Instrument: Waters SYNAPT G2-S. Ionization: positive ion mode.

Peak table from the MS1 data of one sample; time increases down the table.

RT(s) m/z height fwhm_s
482 408.216 2.9e2 1
482 408.218 3.1e2 5
483 230.053 2.7e2 1
483 165.022 3.0e2 3
485 170.128 2.4e2 3
485 231.635 2.3e2 3
485 433.235 2.5e2 1
486 189.059 2.7e2 1
486 161.027 3.8e2 3
486 423.217 2.8e2 1
487 237.638 3.1e2 1
487 237.636 2.7e2 3
487 449.231 2.4e2 1
487 266.112 2.4e2 2
487 230.053 3.6e2 1
487 433.239 2.4e2 1
487 279.094 3.1e2 2
488 165.023 4.0e2 1
488 408.216 4.4e2 2
488 161.028 3.3e2 4
489 448.249 2.7e2 1
491 432.254 3.5e2 3
491 266.106 3.1e2 5
491 148.012 3.1e2 5
492 477.265 2.5e2 4
493 423.219 2.3e2 1
494 69.034 3.4e2 3
495 237.636 3.1e2 3
496 231.635 3.1e2 3
496 230.052 2.9e2 2
496 279.093 3.1e2 1
497 408.219 4.4e2 4
498 189.059 2.6e2 5
498 279.094 2.5e2 2
499 161.028 4.3e2 3
499 432.256 2.3e2 2
500 266.106 2.8e2 2
500 165.021 2.4e2 1
501 407.221 4.5e2 4
501 477.266 2.6e2 1
502 230.056 2.8e2 4
505 449.232 2.3e2 1
505 161.029 2.8e2 1
506 407.222 4.6e2 6
506 237.637 2.7e2 2
506 230.054 3.4e2 6
506 231.637 2.8e2 3
506 189.061 3.7e2 1
507 148.015 2.8e2 2
507 165.022 2.7e2 2
508 189.060 3.7e2 1
508 432.252 2.5e2 3
509 148.011 2.3e2 4
509 477.264 2.3e2 2
511 231.637 4.0e2 3
511 148.014 2.6e2 2
512 266.105 2.7e2 5
512 434.236 2.3e2 1
512 161.027 4.2e2 7
512 433.238 2.6e2 1
512 237.635 4.1e2 1
513 279.093 4.3e2 1
514 237.637 2.9e2 1
515 352.196 2.8e2 1
515 231.634 2.4e2 5
517 279.094 3.3e2 3
519 463.248 2.4e2 3
519 433.233 2.8e2 1
520 189.059 3.8e2 2
520 148.012 2.9e2 2
520 230.053 4.1e2 3
520 449.234 2.7e2 4
521 268.161 2.7e2 1
522 161.027 4.2e2 6
522 434.239 2.5e2 1
523 148.013 2.4e2 2
523 230.054 3.4e2 3
523 148.015 3.1e2 1
523 237.635 3.1e2 1
524 408.222 4.5e2 1
524 262.164 3.4e2 1
524 355.131 2.6e2 3
524 266.105 2.6e2 1
525 111.092 2.4e2 1
525 434.234 2.4e2 1
525 268.163 2.4e2 2
526 189.060 4.0e2 1
526 231.636 3.8e2 2
527 291.137 2.3e2 2
527 477.268 2.9e2 1
527 268.163 2.6e2 1
527 237.637 3.3e2 1
528 408.216 4.4e2 3
528 237.633 2.8e2 3
530 432.253 3.1e2 3
530 433.232 2.3e2 3
530 341.095 2.7e2 5
531 262.163 2.7e2 3
531 477.266 2.6e2 2
533 237.636 3.6e2 3
533 165.022 3.8e2 1
534 161.027 4.2e2 3
534 231.635 3.8e2 2
534 254.165 3.1e2 1
534 463.250 2.3e2 2
535 407.227 4.2e2 1
535 69.034 3.9e2 6
535 237.634 2.7e2 4
535 200.130 2.4e2 1
535 434.235 2.7e2 1
535 237.638 2.4e2 3
536 230.056 2.5e2 1
537 434.235 2.3e2 3
537 262.161 2.8e2 4
538 268.161 2.7e2 1
539 477.268 2.4e2 1
539 352.198 2.4e2 2
539 148.013 3.1e2 4
540 432.252 2.9e2 1
540 477.264 3.4e2 4
541 230.053 4.1e2 2
541 232.137 2.6e2 3
544 352.198 3.0e2 2
544 161.027 4.3e2 7
544 449.234 3.2e2 1
544 463.250 2.8e2 4
545 262.163 2.6e2 5
545 268.161 2.3e2 4
545 165.023 3.1e2 1
545 231.048 2.4e2 2
545 409.219 2.3e2 1
547 279.095 2.8e2 3
547 355.131 2.9e2 3
548 231.636 4.0e2 3
548 434.237 2.3e2 3
548 237.638 3.0e2 3
548 237.635 4.5e2 10
548 463.250 2.3e2 2
549 255.170 2.5e2 1
549 434.237 2.4e2 1
550 262.162 2.5e2 2
550 352.195 2.3e2 1
551 231.634 2.7e2 2
551 433.238 3.8e2 7
553 231.634 3.7e2 2
554 408.220 4.6e2 7
556 279.093 3.0e2 6
557 148.013 4.2e2 1
557 268.161 2.4e2 2
557 433.246 2.3e2 4
558 433.234 2.4e2 1
558 432.258 3.1e2 2
558 165.021 4.0e2 3
560 232.137 2.4e2 2
560 268.162 2.5e2 2
560 477.265 3.9e2 3
560 189.058 4.0e2 2
560 254.166 2.4e2 1
561 352.198 2.6e2 3
561 230.054 3.9e2 4
562 408.216 4.1e2 1
563 449.236 2.7e2 3
565 408.221 4.2e2 3
566 477.264 4.6e2 3
566 279.096 2.5e2 3
567 149.008 2.3e2 3
568 433.238 4.3e2 6
569 254.165 2.7e2 2
569 213.160 2.5e2 3
570 231.635 3.9e2 3
571 148.013 2.8e2 5
571 231.638 3.5e2 1
571 230.049 2.7e2 1
571 279.094 2.4e2 1
571 434.241 2.5e2 1
572 432.254 4.3e2 13
572 165.022 3.6e2 2
572 449.233 3.4e2 3
574 355.133 3.0e2 3
574 432.249 3.6e2 1
574 189.060 3.3e2 2
575 408.224 2.5e2 1
575 268.160 3.1e2 1
576 279.093 2.5e2 4
576 262.161 3.3e2 1
576 165.022 2.9e2 3
576 434.234 2.8e2 2
577 449.234 3.5e2 1
577 325.196 3.1e2 1
579 111.093 2.4e2 2
579 393.206 2.3e2 1
579 433.249 2.3e2 5
580 268.162 2.3e2 4
580 262.162 2.4e2 3
580 148.014 2.6e2 1
582 408.219 4.3e2 1
583 355.130 4.6e2 1
583 463.246 3.0e2 3
583 213.161 2.6e2 3
583 434.235 2.4e2 2
583 493.258 2.3e2 6
583 232.136 2.6e2 1
584 262.163 4.0e2 2
585 254.166 2.7e2 1
585 268.162 3.2e2 3
586 355.134 2.6e2 4
586 434.235 2.9e2 3
587 262.163 3.0e2 3
587 448.248 2.6e2 1
588 291.142 2.5e2 2
588 352.197 3.5e2 1
588 165.022 3.1e2 2
588 434.232 2.9e2 2
588 408.227 2.5e2 3
589 408.218 3.9e2 2
589 230.057 2.3e2 3
590 493.260 2.5e2 3
590 355.130 3.6e2 4
590 279.095 3.7e2 1
590 148.012 3.5e2 2
590 463.247 2.7e2 1
591 477.263 4.3e2 1
591 262.163 2.4e2 2
591 408.222 2.5e2 1
592 333.147 2.8e2 1
592 434.237 3.5e2 7
592 262.163 2.8e2 1
593 254.166 2.4e2 2
593 238.139 2.3e2 4
593 254.162 2.3e2 2
594 165.022 4.0e2 8
596 477.264 4.6e2 6
596 352.200 3.0e2 1
596 213.161 3.0e2 1
597 434.239 3.0e2 1
597 291.139 2.4e2 2
597 448.250 3.0e2 1
597 493.258 2.3e2 7
598 213.158 2.3e2 1
598 148.013 4.2e2 2
598 434.234 2.8e2 4
598 451.249 2.4e2 1
599 232.138 2.5e2 1
599 432.257 3.5e2 2
599 262.159 2.4e2 1
600 448.245 2.6e2 2
600 352.197 4.2e2 2
600 477.264 4.1e2 6
601 463.247 4.4e2 1
601 478.265 2.5e2 1
601 393.207 2.5e2 1
601 237.639 2.8e2 1
602 435.234 2.3e2 3
602 230.052 3.9e2 1
602 268.162 3.9e2 1
602 279.095 3.8e2 1
603 393.208 2.3e2 2
603 449.232 3.7e2 3
603 238.138 2.3e2 2
604 262.162 3.5e2 1
604 478.268 2.8e2 1
604 352.199 2.7e2 5
604 433.243 3.1e2 3
605 448.249 2.6e2 2
605 408.221 4.2e2 1
606 213.161 3.1e2 2
606 449.238 2.3e2 1
606 408.214 2.4e2 1
607 408.227 2.4e2 5
609 493.261 2.9e2 3
609 434.235 3.1e2 4
610 148.013 3.5e2 2
610 230.053 3.4e2 3
610 478.270 2.4e2 1
611 355.131 3.9e2 6
611 434.241 2.5e2 1
612 291.139 2.3e2 1
612 448.248 3.1e2 1
613 355.135 2.3e2 2
613 148.015 2.8e2 2
613 449.237 2.6e2 2
614 238.138 2.6e2 1
614 333.152 3.1e2 1
615 408.221 4.1e2 8
615 165.022 3.7e2 4
615 493.255 2.4e2 2
616 478.264 2.6e2 5
616 434.237 3.6e2 3
617 148.012 4.0e2 1
617 448.251 3.5e2 1
617 479.241 2.6e2 1
617 433.252 2.4e2 1
618 268.162 3.7e2 2
618 213.161 2.8e2 2
619 433.234 3.1e2 1
619 393.206 2.8e2 8
619 262.162 2.9e2 3
620 148.012 2.4e2 4
622 355.134 3.0e2 4
622 257.188 2.4e2 3
622 451.244 2.4e2 1
623 352.198 4.1e2 4
623 449.235 4.2e2 6
623 434.240 3.9e2 4
624 268.160 2.3e2 1
625 230.053 4.0e2 4
625 148.011 3.0e2 1
625 463.248 4.0e2 2
626 262.163 2.6e2 3
627 434.232 3.8e2 1
627 268.164 3.4e2 4
627 254.165 2.9e2 2
628 189.058 4.0e2 6
628 448.247 3.6e2 2
628 451.250 2.3e2 2
629 148.011 3.5e2 1
629 449.232 3.1e2 7
629 165.022 3.4e2 1
630 478.269 3.0e2 3
631 449.229 3.5e2 2
631 493.265 2.3e2 2
632 434.236 4.0e2 6
632 449.234 4.7e2 4
632 254.164 2.5e2 1
633 493.259 3.3e2 3
635 257.188 2.5e2 3
635 268.165 2.4e2 2
636 189.061 3.7e2 2
636 448.249 2.9e2 2
636 268.162 3.0e2 2
637 493.256 3.6e2 2
637 260.165 3.3e2 2
637 148.011 2.7e2 6
637 255.172 2.6e2 1
637 478.269 2.5e2 2
637 230.056 2.3e2 2
638 291.138 3.5e2 1
638 165.023 4.7e2 2
638 238.137 2.7e2 2
638 231.636 3.6e2 4
639 148.013 3.4e2 2
639 478.262 3.1e2 1
640 349.180 3.9e2 1
640 254.165 2.6e2 4
640 189.060 4.5e2 1
640 268.163 3.1e2 1
640 257.187 2.4e2 5
641 230.050 2.7e2 1
642 393.205 2.5e2 4
642 408.223 4.2e2 5
642 493.258 3.8e2 1
643 231.634 2.3e2 2
643 448.248 3.9e2 3
643 213.160 2.4e2 1
644 451.248 3.0e2 1
644 254.167 2.4e2 1
644 418.235 3.2e2 1
645 230.053 4.3e2 1
645 148.014 3.5e2 4
645 355.130 3.0e2 4
646 291.138 3.0e2 3
646 448.253 2.6e2 3
646 408.228 3.1e2 1
648 254.164 3.1e2 3
648 268.162 3.2e2 7
648 279.095 2.5e2 3
649 230.050 3.4e2 3
649 230.054 3.3e2 7
650 69.034 4.6e2 1
650 148.012 3.1e2 4
650 408.224 4.3e2 3
650 463.254 2.5e2 1
651 418.235 3.2e2 1
651 478.265 2.9e2 6
652 448.247 2.8e2 5
653 493.260 3.8e2 1
653 352.203 2.9e2 1
653 230.052 4.1e2 1
654 213.161 2.4e2 4
654 355.131 2.5e2 2
655 449.236 4.3e2 3
655 69.034 4.1e2 2
655 279.095 3.0e2 3
655 479.243 2.3e2 2
655 434.242 3.5e2 3
655 238.137 3.2e2 1
655 418.239 3.0e2 2
655 448.252 3.6e2 1
656 279.092 3.0e2 2
656 393.206 2.5e2 5
656 434.232 4.7e2 6
656 463.252 4.3e2 2
656 165.025 2.3e2 2
657 148.013 4.1e2 1
657 257.189 2.3e2 3
658 230.054 2.9e2 3
658 291.138 3.3e2 2
658 355.128 3.0e2 5
659 279.095 3.4e2 3
659 408.227 4.0e2 6
